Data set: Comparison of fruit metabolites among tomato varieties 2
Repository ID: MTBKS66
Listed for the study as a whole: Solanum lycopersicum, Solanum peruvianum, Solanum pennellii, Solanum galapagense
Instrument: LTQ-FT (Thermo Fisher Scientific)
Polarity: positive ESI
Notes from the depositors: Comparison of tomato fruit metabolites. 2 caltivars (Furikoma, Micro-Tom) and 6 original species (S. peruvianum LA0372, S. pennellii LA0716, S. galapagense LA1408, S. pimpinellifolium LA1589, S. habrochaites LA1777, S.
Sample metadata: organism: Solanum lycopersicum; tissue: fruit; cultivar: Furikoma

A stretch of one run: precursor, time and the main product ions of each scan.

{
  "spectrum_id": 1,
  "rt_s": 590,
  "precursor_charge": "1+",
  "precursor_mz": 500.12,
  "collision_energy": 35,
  "mzs": [490.55, 483.00, 481.92, 440.57, 410.12, 401.86, 371.12, 368.27, 366.19, 179.27],
  "intensities": [99, 31, 99, 28, 42, 100, 48, 42, 91, 50]
}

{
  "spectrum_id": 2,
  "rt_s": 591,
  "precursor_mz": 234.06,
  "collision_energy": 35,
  "mzs": [217.01, 216.04, 205.94, 191.92, 189.08, 188.06, 187.35, 170.22, 147.07, 146.05],
  "intensities": [24, 96, 9, 13, 7, 100, 21, 5, 9, 6]
}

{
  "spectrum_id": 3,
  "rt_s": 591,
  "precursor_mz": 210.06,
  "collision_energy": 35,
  "mzs": [192.92, 174.98],
  "intensities": [100, 6]
}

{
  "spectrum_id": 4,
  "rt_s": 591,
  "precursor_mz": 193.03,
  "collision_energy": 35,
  "mzs": [174.97, 165.13, 152.04, 151.43, 147.14, 109.16],
  "intensities": [100, 5, 4, 2, 8, 2]
}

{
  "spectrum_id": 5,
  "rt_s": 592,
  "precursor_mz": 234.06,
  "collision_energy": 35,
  "mzs": [217.12, 216.25, 206.19, 198.17, 192.16, 190.17, 187.90, 178.16, 171.94, 147.18],
  "intensities": [17, 100, 22, 18, 17, 25, 17, 13, 40, 14]
}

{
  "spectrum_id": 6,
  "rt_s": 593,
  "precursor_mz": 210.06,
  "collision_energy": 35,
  "mzs": [192.94, 175.03],
  "intensities": [100, 6]
}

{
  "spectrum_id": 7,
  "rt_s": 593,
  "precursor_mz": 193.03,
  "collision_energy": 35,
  "mzs": [174.97, 165.15, 147.06, 137.11],
  "intensities": [100, 3, 7, 2]
}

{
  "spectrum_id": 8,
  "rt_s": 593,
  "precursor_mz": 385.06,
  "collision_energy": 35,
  "mzs": [367.78, 366.90, 349.31, 193.05, 175.07, 174.41, 157.03, 147.04, 139.04, 129.15],
  "intensities": [6, 9, 2, 100, 34, 3, 7, 11, 13, 8]
}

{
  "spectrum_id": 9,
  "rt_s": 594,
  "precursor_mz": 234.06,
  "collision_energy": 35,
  "mzs": [217.08, 216.05, 205.99, 198.17, 190.01, 188.25, 187.22, 172.15, 169.99, 149.19],
  "intensities": [50, 100, 30, 24, 29, 45, 27, 19, 17, 18]
}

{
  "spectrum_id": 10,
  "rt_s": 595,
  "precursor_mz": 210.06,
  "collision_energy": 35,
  "mzs": [192.95, 175.07],
  "intensities": [100, 5]
}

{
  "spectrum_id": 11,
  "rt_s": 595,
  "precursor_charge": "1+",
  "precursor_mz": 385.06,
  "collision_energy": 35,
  "mzs": [367.33, 366.11, 349.05, 336.81, 314.07, 313.07, 193.07, 175.11, 139.23, 129.16],
  "intensities": [8, 4, 4, 4, 4, 3, 100, 46, 8, 12]
}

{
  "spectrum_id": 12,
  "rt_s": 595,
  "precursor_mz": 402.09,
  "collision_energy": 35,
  "mzs": [384.26, 383.25, 340.59, 329.43, 322.47, 289.52, 268.93, 256.42, 251.13, 243.29],
  "intensities": [100, 38, 68, 33, 38, 25, 28, 25, 25, 40]
}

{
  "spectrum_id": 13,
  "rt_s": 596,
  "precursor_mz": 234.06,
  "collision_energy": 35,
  "mzs": [216.91, 216.04, 206.16, 192.76, 190.08, 188.17, 171.16, 170.15, 169.11, 148.30],
  "intensities": [31, 100, 98, 17, 48, 57, 18, 23, 26, 20]
}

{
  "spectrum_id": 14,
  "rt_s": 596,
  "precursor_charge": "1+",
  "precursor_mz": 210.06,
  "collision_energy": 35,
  "mzs": [192.95, 175.07],
  "intensities": [100, 5]
}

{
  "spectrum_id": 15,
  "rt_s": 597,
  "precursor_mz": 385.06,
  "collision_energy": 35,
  "mzs": [366.98, 322.94, 321.08, 303.05, 193.00, 174.91, 157.11, 147.08, 139.11, 129.03],
  "intensities": [4, 4, 4, 7, 100, 55, 4, 4, 13, 16]
}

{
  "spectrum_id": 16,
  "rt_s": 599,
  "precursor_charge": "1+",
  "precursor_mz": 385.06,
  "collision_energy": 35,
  "mzs": [367.21, 340.37, 201.48, 194.58, 192.94, 175.08, 157.06, 146.96, 139.07, 128.99],
  "intensities": [6, 13, 5, 4, 100, 61, 4, 5, 11, 16]
}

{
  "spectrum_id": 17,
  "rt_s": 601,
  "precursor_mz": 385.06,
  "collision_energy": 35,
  "mzs": [367.49, 366.84, 317.06, 295.15, 222.30, 193.09, 174.98, 147.13, 139.11, 129.15],
  "intensities": [4, 12, 3, 3, 3, 100, 55, 19, 5, 23]
}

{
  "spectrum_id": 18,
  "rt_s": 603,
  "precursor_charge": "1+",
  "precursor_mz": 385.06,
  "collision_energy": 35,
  "mzs": [367.18, 341.25, 339.06, 324.75, 193.03, 175.00, 157.24, 147.00, 139.14, 129.04],
  "intensities": [2, 5, 3, 3, 100, 36, 4, 9, 6, 12]
}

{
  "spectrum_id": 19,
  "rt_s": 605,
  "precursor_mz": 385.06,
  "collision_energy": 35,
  "mzs": [341.37, 339.18, 311.14, 193.01, 181.48, 174.96, 157.10, 147.10, 139.09, 129.03],
  "intensities": [4, 2, 2, 100, 5, 29, 11, 10, 8, 11]
}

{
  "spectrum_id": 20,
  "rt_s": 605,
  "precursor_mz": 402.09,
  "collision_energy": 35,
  "mzs": [385.88, 384.14, 383.32, 314.29, 302.65, 281.21, 241.38, 240.39, 214.19],
  "intensities": [50, 37, 70, 42, 23, 23, 58, 100, 44]
}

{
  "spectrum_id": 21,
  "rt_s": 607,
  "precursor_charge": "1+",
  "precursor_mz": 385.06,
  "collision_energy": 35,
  "mzs": [367.25, 192.95, 174.93, 157.09, 147.08, 139.09, 129.07, 111.23],
  "intensities": [4, 100, 41, 6, 13, 5, 10, 4]
}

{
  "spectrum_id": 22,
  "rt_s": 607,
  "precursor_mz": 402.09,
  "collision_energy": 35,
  "mzs": [386.12, 384.25, 373.15, 363.56, 352.30, 296.00, 291.57, 242.43, 240.30, 174.29],
  "intensities": [91, 44, 74, 30, 33, 32, 35, 25, 41, 100]
}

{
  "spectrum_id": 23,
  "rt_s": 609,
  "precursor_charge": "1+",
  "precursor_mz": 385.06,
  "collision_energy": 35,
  "mzs": [367.23, 282.59, 192.96, 174.97, 157.11, 147.05, 139.09, 129.11],
  "intensities": [4, 4, 100, 49, 8, 12, 16, 23]
}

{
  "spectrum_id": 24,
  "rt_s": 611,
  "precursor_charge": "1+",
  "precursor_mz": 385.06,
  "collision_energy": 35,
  "mzs": [367.13, 192.99, 175.03, 157.05, 147.10, 139.09, 129.07],
  "intensities": [4, 100, 42, 12, 8, 3, 12]
}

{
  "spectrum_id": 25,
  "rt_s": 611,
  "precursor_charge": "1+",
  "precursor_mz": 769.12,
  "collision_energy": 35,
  "mzs": [385.45],
  "intensities": [100]
}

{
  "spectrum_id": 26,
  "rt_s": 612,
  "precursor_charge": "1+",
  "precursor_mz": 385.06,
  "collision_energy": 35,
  "mzs": [367.12, 323.01, 317.32, 193.04, 175.05, 157.08, 147.18, 139.07, 129.03],
  "intensities": [7, 3, 4, 100, 45, 5, 10, 16, 17]
}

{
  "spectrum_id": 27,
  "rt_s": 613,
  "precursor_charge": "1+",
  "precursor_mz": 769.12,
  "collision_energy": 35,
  "mzs": [681.45, 580.95, 488.35],
  "intensities": [100, 20, 24]
}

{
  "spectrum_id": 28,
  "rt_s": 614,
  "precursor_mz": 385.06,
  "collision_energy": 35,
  "mzs": [371.05, 367.52, 349.03, 341.21, 218.23, 192.99, 175.05, 147.05, 139.08, 129.10],
  "intensities": [2, 7, 5, 4, 3, 100, 49, 8, 11, 16]
}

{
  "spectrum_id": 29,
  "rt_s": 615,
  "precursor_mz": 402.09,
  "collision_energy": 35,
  "mzs": [383.64, 371.16, 356.30, 301.31, 253.33, 240.17, 222.11, 195.09, 138.08],
  "intensities": [17, 21, 19, 39, 12, 100, 10, 22, 34]
}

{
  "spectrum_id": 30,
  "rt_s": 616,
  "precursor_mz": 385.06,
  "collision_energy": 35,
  "mzs": [367.12, 357.48, 298.23, 252.95, 192.91, 174.92, 156.89, 147.07, 139.18, 129.18],
  "intensities": [10, 5, 4, 8, 100, 58, 11, 10, 9, 12]
}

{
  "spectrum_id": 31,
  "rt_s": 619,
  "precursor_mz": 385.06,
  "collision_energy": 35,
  "mzs": [367.17, 339.15, 299.40, 291.38, 193.02, 175.21, 174.61, 156.98, 147.12, 139.15],
  "intensities": [19, 5, 4, 6, 100, 26, 8, 11, 5, 12]
}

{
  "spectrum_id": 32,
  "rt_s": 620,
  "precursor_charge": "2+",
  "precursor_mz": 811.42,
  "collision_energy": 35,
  "mzs": [1165.56, 1066.43, 794.04, 788.28, 737.05, 736.40, 722.99, 680.45, 679.81, 666.24],
  "intensities": [17, 9, 9, 14, 100, 16, 15, 52, 10, 10]
}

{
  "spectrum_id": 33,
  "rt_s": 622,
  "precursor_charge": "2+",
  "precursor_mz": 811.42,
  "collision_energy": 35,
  "mzs": [1222.57, 1165.49, 1164.47, 788.47, 737.46, 736.81, 722.83, 680.96, 680.22, 666.42],
  "intensities": [11, 22, 10, 27, 36, 100, 15, 16, 56, 17]
}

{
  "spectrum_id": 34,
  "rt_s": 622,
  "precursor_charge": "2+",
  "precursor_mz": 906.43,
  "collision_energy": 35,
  "mzs": [863.41],
  "intensities": [100]
}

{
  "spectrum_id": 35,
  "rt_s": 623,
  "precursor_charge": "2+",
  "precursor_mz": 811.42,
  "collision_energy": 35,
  "mzs": [1222.58, 1165.50, 793.96, 789.06, 788.33, 736.93, 722.78, 680.97, 680.22, 666.18],
  "intensities": [6, 17, 7, 7, 13, 100, 10, 10, 37, 10]
}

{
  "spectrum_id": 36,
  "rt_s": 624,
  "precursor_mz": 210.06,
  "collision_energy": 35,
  "mzs": [192.94, 175.05],
  "intensities": [100, 6]
}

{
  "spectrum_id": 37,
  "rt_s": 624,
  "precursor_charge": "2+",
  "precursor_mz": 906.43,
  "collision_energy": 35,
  "mzs": [808.50],
  "intensities": [100]
}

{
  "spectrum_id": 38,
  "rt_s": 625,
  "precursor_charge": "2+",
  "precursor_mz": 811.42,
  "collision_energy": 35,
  "mzs": [1165.53, 1164.55, 793.76, 788.48, 737.54, 736.79, 722.99, 680.94, 680.24, 666.49],
  "intensities": [19, 8, 11, 24, 33, 100, 14, 14, 55, 14]
}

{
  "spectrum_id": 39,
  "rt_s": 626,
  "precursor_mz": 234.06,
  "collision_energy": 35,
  "mzs": [225.08, 217.04, 215.99, 193.02, 191.90, 190.02, 188.02, 149.39, 136.25, 95.40],
  "intensities": [30, 69, 100, 60, 48, 85, 27, 22, 21, 17]
}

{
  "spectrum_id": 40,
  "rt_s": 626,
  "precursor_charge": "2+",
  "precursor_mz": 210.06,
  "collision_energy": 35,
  "mzs": [192.90, 175.01],
  "intensities": [100, 5]
}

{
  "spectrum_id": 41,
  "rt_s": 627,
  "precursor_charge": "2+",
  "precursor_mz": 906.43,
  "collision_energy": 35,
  "mzs": [1226.55, 745.88, 587.65, 429.13, 341.34, 281.36],
  "intensities": [24, 100, 47, 14, 18, 27]
}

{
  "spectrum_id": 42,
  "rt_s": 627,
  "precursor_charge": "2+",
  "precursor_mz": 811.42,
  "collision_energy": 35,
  "mzs": [1222.52, 1165.56, 793.65, 788.55, 737.48, 736.80, 722.97, 680.93, 680.19, 666.10],
  "intensities": [9, 19, 10, 19, 39, 100, 20, 22, 48, 11]
}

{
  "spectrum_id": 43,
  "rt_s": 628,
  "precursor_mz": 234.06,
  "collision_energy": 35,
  "mzs": [225.19, 217.16, 216.23, 215.49, 210.90, 205.96, 192.95, 191.90, 189.92, 160.43],
  "intensities": [42, 20, 34, 20, 23, 38, 100, 45, 29, 17]
}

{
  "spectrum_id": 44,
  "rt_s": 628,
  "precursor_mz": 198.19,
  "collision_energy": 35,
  "mzs": [121.19, 114.20, 107.17, 100.20, 97.06, 95.11, 93.10, 83.05, 81.11, 69.15],
  "intensities": [48, 32, 56, 36, 92, 46, 36, 100, 43, 49]
}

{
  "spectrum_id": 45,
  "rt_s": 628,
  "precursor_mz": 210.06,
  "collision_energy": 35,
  "mzs": [192.88, 175.05],
  "intensities": [100, 6]
}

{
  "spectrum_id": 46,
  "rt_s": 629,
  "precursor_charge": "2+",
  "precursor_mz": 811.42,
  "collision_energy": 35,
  "mzs": [1222.52, 1165.53, 1164.42, 793.68, 788.28, 736.93, 722.88, 680.98, 680.27, 666.20],
  "intensities": [7, 14, 7, 9, 14, 100, 10, 12, 41, 8]
}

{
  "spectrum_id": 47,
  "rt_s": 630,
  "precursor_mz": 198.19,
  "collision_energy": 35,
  "mzs": [180.13, 121.17, 111.17, 107.09, 97.17, 95.16, 93.14, 83.13, 81.15, 69.08],
  "intensities": [36, 42, 43, 45, 88, 41, 45, 100, 48, 48]
}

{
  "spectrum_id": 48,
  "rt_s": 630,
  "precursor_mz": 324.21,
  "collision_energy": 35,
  "mzs": [268.14, 212.22],
  "intensities": [100, 3]
}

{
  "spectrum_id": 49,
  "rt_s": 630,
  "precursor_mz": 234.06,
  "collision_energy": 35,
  "mzs": [217.44, 216.18, 215.35, 211.33, 206.07, 192.99, 189.95, 188.08, 186.00, 160.18],
  "intensities": [20, 33, 14, 15, 23, 100, 19, 35, 10, 12]
}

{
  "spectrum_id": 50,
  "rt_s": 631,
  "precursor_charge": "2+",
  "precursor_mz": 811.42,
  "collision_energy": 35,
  "mzs": [1222.53, 1165.50, 1164.46, 793.58, 788.46, 737.91, 736.92, 722.92, 680.38, 666.36],
  "intensities": [6, 16, 7, 9, 22, 6, 100, 15, 55, 9]
}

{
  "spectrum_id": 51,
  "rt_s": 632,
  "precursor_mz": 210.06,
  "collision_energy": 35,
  "mzs": [192.89, 175.05],
  "intensities": [100, 6]
}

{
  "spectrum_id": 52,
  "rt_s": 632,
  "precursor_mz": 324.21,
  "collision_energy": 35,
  "mzs": [268.20, 212.20],
  "intensities": [100, 3]
}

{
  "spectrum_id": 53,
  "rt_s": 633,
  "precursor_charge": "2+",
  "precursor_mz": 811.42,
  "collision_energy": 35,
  "mzs": [1222.48, 1165.57, 1164.52, 793.59, 788.46, 737.57, 736.81, 722.91, 680.36, 666.60],
  "intensities": [9, 15, 8, 9, 26, 28, 100, 13, 57, 13]
}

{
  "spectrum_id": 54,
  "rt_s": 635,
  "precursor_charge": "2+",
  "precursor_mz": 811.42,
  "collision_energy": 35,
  "mzs": [1165.56, 1164.53, 1066.48, 788.49, 737.43, 736.75, 722.97, 680.99, 680.22, 666.44],
  "intensities": [20, 10, 10, 28, 32, 100, 15, 18, 58, 15]
}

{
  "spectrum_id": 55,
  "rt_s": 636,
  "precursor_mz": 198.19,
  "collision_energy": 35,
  "mzs": [180.10, 121.18, 111.20, 107.22, 97.21, 95.20, 93.20, 83.16, 81.20, 69.22],
  "intensities": [43, 61, 35, 58, 84, 56, 40, 100, 47, 55]
}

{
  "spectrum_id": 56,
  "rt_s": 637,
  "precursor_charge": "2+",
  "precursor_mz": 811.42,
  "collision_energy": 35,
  "mzs": [1222.51, 1165.57, 1164.65, 788.52, 737.60, 736.81, 722.92, 680.97, 680.22, 666.29],
  "intensities": [9, 18, 10, 21, 21, 100, 14, 14, 49, 12]
}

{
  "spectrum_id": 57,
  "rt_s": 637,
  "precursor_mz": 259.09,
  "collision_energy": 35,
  "mzs": [130.05],
  "intensities": [100]
}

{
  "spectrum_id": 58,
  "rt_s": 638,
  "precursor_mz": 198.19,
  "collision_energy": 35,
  "mzs": [180.18, 121.26, 111.22, 107.19, 97.07, 95.19, 93.10, 83.11, 81.15, 69.11],
  "intensities": [37, 41, 37, 64, 100, 46, 41, 92, 52, 43]
}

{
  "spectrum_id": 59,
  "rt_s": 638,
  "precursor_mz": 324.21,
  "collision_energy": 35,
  "mzs": [268.15, 212.08],
  "intensities": [100, 3]
}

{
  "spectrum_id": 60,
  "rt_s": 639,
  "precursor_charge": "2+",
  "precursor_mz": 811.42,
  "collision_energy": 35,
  "mzs": [1222.56, 1165.51, 1066.46, 793.93, 788.54, 736.91, 722.98, 680.98, 680.27, 666.52],
  "intensities": [6, 16, 6, 8, 17, 100, 14, 16, 38, 11]
}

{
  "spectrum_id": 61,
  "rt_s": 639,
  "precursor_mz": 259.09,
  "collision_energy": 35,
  "mzs": [130.06],
  "intensities": [100]
}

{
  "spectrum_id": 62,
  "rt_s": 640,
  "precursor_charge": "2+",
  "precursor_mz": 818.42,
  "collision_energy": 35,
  "mzs": [1164.45, 800.97, 786.59, 778.43, 777.81, 744.52, 736.94, 736.33, 680.00, 666.00],
  "intensities": [39, 21, 100, 18, 36, 20, 20, 59, 57, 19]
}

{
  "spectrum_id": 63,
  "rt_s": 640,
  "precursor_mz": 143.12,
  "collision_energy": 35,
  "mzs": [134.12, 125.13, 122.70, 107.12, 102.06, 98.94, 97.14, 71.16, 69.10, 57.11],
  "intensities": [5, 100, 10, 10, 20, 5, 15, 9, 5, 8]
}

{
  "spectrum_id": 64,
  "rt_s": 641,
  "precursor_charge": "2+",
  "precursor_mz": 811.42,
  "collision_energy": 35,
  "mzs": [1165.51, 1164.47, 1066.41, 793.69, 788.40, 736.91, 722.99, 680.96, 680.22, 666.22],
  "intensities": [13, 7, 7, 8, 16, 100, 13, 13, 38, 14]
}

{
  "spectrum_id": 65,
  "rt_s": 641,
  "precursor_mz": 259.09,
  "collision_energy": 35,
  "mzs": [130.07],
  "intensities": [100]
}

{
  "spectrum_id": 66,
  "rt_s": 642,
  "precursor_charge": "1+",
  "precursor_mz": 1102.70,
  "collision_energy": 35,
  "mzs": [1084.60, 1044.37, 666.30, 665.18, 648.32, 647.34, 608.27, 607.22, 486.19, 485.29],
  "intensities": [48, 34, 100, 70, 37, 24, 10, 11, 17, 12]
}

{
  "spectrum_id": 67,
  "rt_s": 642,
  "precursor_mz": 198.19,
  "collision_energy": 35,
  "mzs": [180.12, 128.26, 121.25, 107.14, 97.14, 95.18, 93.12, 83.13, 81.16, 69.15],
  "intensities": [52, 36, 45, 57, 92, 49, 46, 100, 51, 39]
}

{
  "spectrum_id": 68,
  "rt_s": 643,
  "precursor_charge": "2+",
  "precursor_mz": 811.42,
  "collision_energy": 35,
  "mzs": [1222.57, 1165.50, 793.72, 788.49, 737.16, 736.52, 722.79, 680.99, 680.25, 666.18],
  "intensities": [10, 19, 10, 21, 100, 25, 13, 15, 48, 14]
}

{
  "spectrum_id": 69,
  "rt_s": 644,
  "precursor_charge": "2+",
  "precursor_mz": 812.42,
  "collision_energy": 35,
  "mzs": [1167.53, 1166.52, 794.64, 789.53, 738.47, 737.75, 736.90, 681.17, 680.24, 667.04],
  "intensities": [11, 13, 15, 33, 21, 100, 45, 51, 19, 15]
}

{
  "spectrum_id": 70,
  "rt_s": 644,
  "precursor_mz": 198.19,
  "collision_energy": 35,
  "mzs": [121.21, 111.14, 107.14, 100.15, 97.16, 95.15, 93.14, 83.09, 81.15, 69.16],
  "intensities": [55, 35, 56, 34, 86, 48, 43, 100, 53, 45]
}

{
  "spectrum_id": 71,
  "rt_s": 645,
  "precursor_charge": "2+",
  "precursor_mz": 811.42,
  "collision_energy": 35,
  "mzs": [1165.50, 1164.47, 1066.48, 793.78, 788.46, 737.49, 736.75, 722.80, 680.36, 666.38],
  "intensities": [17, 9, 8, 15, 13, 29, 100, 10, 59, 19]
}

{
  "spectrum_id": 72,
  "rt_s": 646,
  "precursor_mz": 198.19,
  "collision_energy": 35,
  "mzs": [180.14, 128.22, 121.15, 107.16, 97.08, 95.15, 93.14, 83.16, 81.13, 69.12],
  "intensities": [35, 39, 47, 43, 98, 44, 31, 100, 47, 46]
}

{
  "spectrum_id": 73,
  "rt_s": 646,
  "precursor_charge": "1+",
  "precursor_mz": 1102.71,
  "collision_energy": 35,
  "mzs": [1084.49, 1044.33, 892.49, 666.31, 665.34, 648.22, 647.25, 608.42, 486.22, 485.29],
  "intensities": [49, 39, 11, 100, 79, 29, 16, 10, 29, 16]
}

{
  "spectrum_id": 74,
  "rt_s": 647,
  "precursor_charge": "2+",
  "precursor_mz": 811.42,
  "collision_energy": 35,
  "mzs": [1165.52, 1164.49, 793.58, 789.03, 788.30, 737.47, 736.78, 722.75, 680.37, 666.25],
  "intensities": [20, 8, 11, 8, 19, 34, 100, 13, 72, 13]
}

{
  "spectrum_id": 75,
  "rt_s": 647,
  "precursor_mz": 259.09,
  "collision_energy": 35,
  "mzs": [130.03],
  "intensities": [100]
}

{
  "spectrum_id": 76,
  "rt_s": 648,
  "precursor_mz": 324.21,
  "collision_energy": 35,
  "mzs": [268.14, 212.12],
  "intensities": [100, 3]
}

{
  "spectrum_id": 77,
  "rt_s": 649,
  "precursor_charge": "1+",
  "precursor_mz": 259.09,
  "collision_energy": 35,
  "mzs": [130.08],
  "intensities": [100]
}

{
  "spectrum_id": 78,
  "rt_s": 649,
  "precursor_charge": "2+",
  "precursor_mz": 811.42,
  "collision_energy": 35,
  "mzs": [1222.51, 1165.54, 1164.55, 788.54, 737.50, 736.77, 723.03, 681.00, 680.24, 666.15],
  "intensities": [9, 20, 8, 24, 31, 100, 14, 13, 47, 14]
}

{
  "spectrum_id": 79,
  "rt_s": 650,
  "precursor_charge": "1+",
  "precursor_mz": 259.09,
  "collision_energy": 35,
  "mzs": [130.08],
  "intensities": [100]
}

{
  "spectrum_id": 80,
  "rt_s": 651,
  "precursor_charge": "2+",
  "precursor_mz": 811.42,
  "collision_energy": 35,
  "mzs": [1222.48, 1165.47, 793.70, 788.46, 737.47, 736.76, 722.80, 680.54, 679.93, 666.18],
  "intensities": [9, 21, 9, 22, 34, 100, 12, 50, 11, 10]
}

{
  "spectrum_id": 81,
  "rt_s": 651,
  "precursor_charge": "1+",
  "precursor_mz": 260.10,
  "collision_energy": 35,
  "mzs": [242.28, 214.29, 131.09, 130.08, 84.09],
  "intensities": [2, 3, 100, 96, 3]
}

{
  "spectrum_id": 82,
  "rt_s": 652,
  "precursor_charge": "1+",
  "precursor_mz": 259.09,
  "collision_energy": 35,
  "mzs": [130.17],
  "intensities": [100]
}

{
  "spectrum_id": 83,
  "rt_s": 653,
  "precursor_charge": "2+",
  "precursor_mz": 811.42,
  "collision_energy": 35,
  "mzs": [1166.54, 1165.52, 1066.56, 788.33, 736.94, 722.82, 681.04, 680.38, 679.77, 666.29],
  "intensities": [6, 14, 6, 13, 100, 9, 9, 34, 7, 11]
}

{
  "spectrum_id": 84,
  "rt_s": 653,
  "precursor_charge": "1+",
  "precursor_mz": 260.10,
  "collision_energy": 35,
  "mzs": [232.18, 214.04, 131.16, 130.12, 84.08],
  "intensities": [2, 3, 91, 100, 3]
}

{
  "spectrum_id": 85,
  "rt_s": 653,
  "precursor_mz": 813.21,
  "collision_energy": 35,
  "mzs": [803.81, 790.01, 738.50, 737.89, 737.25, 724.15, 682.49, 681.51, 680.68, 667.08],
  "intensities": [12, 41, 100, 54, 65, 18, 10, 45, 30, 11]
}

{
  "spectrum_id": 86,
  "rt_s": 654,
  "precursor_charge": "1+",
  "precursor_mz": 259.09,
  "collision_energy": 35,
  "mzs": [130.09],
  "intensities": [100]
}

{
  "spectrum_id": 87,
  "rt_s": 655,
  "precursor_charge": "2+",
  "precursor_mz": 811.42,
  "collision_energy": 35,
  "mzs": [1165.51, 793.63, 789.00, 788.31, 736.93, 728.13, 722.82, 681.02, 680.25, 666.22],
  "intensities": [16, 8, 8, 13, 100, 7, 9, 13, 39, 11]
}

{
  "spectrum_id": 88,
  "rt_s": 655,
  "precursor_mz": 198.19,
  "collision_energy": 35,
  "mzs": [121.19, 111.09, 107.18, 100.23, 97.20, 95.21, 93.11, 83.19, 81.11, 69.13],
  "intensities": [64, 38, 55, 36, 92, 51, 31, 100, 53, 53]
}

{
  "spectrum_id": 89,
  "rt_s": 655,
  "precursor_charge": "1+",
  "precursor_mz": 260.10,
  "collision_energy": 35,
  "mzs": [242.16, 214.08, 131.10, 130.06, 84.11],
  "intensities": [2, 3, 100, 92, 4]
}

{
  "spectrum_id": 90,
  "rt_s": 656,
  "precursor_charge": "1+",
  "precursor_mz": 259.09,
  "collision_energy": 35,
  "mzs": [130.06],
  "intensities": [100]
}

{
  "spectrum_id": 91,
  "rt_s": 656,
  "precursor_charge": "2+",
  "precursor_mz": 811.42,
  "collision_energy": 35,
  "mzs": [1222.54, 1165.49, 1164.47, 793.69, 788.48, 736.93, 723.01, 681.00, 680.26, 666.37],
  "intensities": [8, 14, 8, 7, 18, 100, 14, 12, 42, 6]
}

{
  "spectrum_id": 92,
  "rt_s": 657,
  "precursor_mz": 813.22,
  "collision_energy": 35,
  "mzs": [803.68, 795.04, 789.83, 739.15, 738.24, 737.23, 724.50, 681.81, 680.88, 666.62],
  "intensities": [10, 8, 19, 15, 100, 44, 10, 32, 40, 6]
}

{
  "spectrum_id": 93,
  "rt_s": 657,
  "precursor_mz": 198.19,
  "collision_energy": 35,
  "mzs": [180.14, 121.09, 111.05, 107.15, 100.14, 97.21, 95.06, 83.05, 81.14, 69.18],
  "intensities": [38, 51, 36, 47, 39, 100, 48, 87, 45, 42]
}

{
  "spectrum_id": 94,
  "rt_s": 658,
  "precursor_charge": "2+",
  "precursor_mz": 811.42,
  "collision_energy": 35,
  "mzs": [1165.55, 1164.74, 793.65, 789.04, 788.24, 737.46, 736.78, 723.02, 680.48, 666.59],
  "intensities": [13, 10, 11, 9, 17, 29, 100, 16, 48, 9]
}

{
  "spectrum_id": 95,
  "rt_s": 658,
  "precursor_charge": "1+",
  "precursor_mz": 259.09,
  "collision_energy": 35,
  "mzs": [130.07],
  "intensities": [100]
}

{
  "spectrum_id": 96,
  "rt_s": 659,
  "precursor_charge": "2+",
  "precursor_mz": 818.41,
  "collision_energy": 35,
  "mzs": [1165.59, 1164.53, 1065.51, 801.44, 786.66, 777.99, 744.29, 736.51, 680.03, 665.78],
  "intensities": [19, 30, 13, 11, 100, 47, 11, 59, 52, 13]
}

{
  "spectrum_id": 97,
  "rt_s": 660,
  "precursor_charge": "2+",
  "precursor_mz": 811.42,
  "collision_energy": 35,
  "mzs": [1222.56, 1165.53, 1164.53, 788.32, 737.46, 736.78, 722.98, 681.12, 680.27, 666.23],
  "intensities": [7, 16, 9, 17, 30, 100, 16, 10, 51, 12]
}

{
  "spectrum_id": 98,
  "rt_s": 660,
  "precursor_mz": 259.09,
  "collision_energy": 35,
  "mzs": [130.02, 84.01],
  "intensities": [100, 2]
}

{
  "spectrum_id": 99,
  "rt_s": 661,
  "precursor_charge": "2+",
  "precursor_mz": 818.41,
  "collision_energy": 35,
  "mzs": [1221.47, 1165.49, 1164.51, 786.57, 777.74, 744.47, 736.84, 736.22, 680.44, 679.77],
  "intensities": [14, 14, 31, 100, 25, 12, 21, 40, 16, 33]
}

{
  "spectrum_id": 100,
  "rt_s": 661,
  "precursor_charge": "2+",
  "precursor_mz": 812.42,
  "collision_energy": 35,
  "mzs": [1167.57, 1166.56, 1165.63, 789.45, 737.94, 737.03, 723.09, 681.43, 680.56, 666.64],
  "intensities": [13, 16, 11, 31, 100, 64, 11, 42, 41, 12]
}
